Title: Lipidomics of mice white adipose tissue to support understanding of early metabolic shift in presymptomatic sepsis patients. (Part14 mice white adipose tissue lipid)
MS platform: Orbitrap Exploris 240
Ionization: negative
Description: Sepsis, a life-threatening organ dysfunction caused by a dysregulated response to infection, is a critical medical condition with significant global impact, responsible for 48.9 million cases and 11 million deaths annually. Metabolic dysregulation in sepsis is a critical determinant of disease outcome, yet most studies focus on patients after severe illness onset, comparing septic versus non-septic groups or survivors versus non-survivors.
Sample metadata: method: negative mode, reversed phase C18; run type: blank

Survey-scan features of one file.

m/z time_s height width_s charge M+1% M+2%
692.790 1236 3.5e4 33 - - -
815.792 1236 3.4e4 10 - - -
712.839 1236 3.1e4 16 - - -
554.890 1236 3.1e4 21 - - -
604.195 1236 2.9e4 10 - - -
681.816 1236 2.4e4 5 - - -
322.893 1237 3.3e4 46 - - -
227.967 1237 3.1e4 30 - - -
635.819 1237 3.0e4 9 - - -
254.101 1237 2.8e4 26 - - -
353.200 1237 2.7e4 9 - - -
774.800 1237 2.7e4 9 - - -
322.904 1237 2.6e4 6 - - -
690.864 1237 2.5e4 7 - - -
402.885 1237 2.5e4 5 - - -
637.834 1237 3.4e4 20 - - -
579.873 1237 3.3e4 8 - - -
453.942 1237 2.4e4 7 - - -
529.147 1238 5.5e4 31 - - -
250.982 1238 2.6e4 10 - - -
495.850 1238 2.4e4 4 - - -
529.869 1239 3.5e4 63 - - -
592.853 1239 3.4e4 30 - - -
460.865 1239 3.4e4 19 - - -
893.810 1239 3.2e4 37 - - -
284.899 1239 2.6e4 7 - - -
614.225 1239 2.5e4 10 - - -
273.918 1239 5.1e4 46 - - -
203.941 1239 4.2e4 10 - - -
733.831 1239 3.2e4 9 - - -
622.878 1239 3.0e4 8 - - -
396.146 1239 2.9e4 62 - - -
219.863 1239 2.7e4 8 - - -
383.143 1239 2.4e4 8 - - -
266.968 1240 3.9e4 56 - - -
452.884 1240 3.9e4 24 - - -
660.840 1240 3.7e4 43 - - -
288.858 1240 3.5e4 24 - - -
381.868 1240 3.2e4 18 - - -
934.783 1240 3.0e4 5 - - -
359.875 1240 2.7e4 9 - - -
583.118 1240 2.6e4 8 - - -
576.864 1240 2.4e4 8 - - -
506.861 1240 2.4e4 3 - - -
337.205 1240 2.3e4 6 - - -
775.833 1241 2.3e4 7 - - -
271.228 1241 2.3e4 5 - - -
516.827 1241 2.8e4 13 - - -
340.899 1241 2.7e4 16 - - -
883.784 1241 2.2e4 5 - - -
628.250 1241 2.2e4 10 - - -
390.880 1242 3.0e4 7 - - -
656.812 1242 2.8e4 7 - - -
688.833 1242 2.6e4 9 - - -
475.886 1243 4.3e4 22 - - -
867.808 1243 4.0e4 25 - - -
844.801 1243 3.8e4 16 - - -
905.770 1243 3.7e4 12 - - -
342.969 1243 3.4e4 28 - - -
309.895 1243 2.9e4 9 - - -
515.132 1243 3.4e4 33 - - -
802.817 1243 2.9e4 19 - - -
282.941 1244 5.0e4 25 - - -
735.843 1244 3.2e4 7 - - -
485.911 1244 2.7e4 7 - - -
320.904 1244 2.4e4 16 - - -
493.853 1245 4.6e4 31 - - -
316.936 1245 2.8e4 9 - - -
650.812 1245 2.6e4 16 - - -
642.836 1245 2.3e4 5 - - -
789.790 1245 3.9e4 12 - - -
863.789 1245 3.5e4 10 - - -
227.931 1245 2.7e4 6 - - -
252.916 1245 2.5e4 13 - - -
495.849 1245 2.5e4 7 - - -
815.792 1246 4.0e4 12 - - -
609.558 1246 4.0e4 20 - - -
666.060 1246 3.2e4 9 - - -
326.903 1246 2.8e4 15 - - -
385.879 1246 2.3e4 7 - - -
543.846 1247 3.5e4 21 - - -
359.973 1247 3.3e4 61 - - -
486.903 1247 3.0e4 11 - - -
418.915 1247 3.3e4 24 - - -
732.815 1247 3.3e4 7 - - -
934.781 1247 3.0e4 5 - - -
402.884 1247 3.0e4 4 - - -
649.513 1247 2.9e4 8 - - -
543.162 1247 2.8e4 9 - - -
556.211 1247 2.5e4 12 - - -
254.917 1248 3.9e4 24 - - -
383.865 1248 3.0e4 17 - - -
586.811 1248 3.0e4 12 - - -
864.802 1248 2.7e4 18 - - -
655.816 1248 2.5e4 6 - - -
385.953 1248 2.3e4 16 - - -
925.760 1248 2.2e4 9 - - -
449.312 1249 3.3e4 19 - - -
528.852 1249 3.0e4 22 - - -
202.073 1249 2.6e4 7 - - -
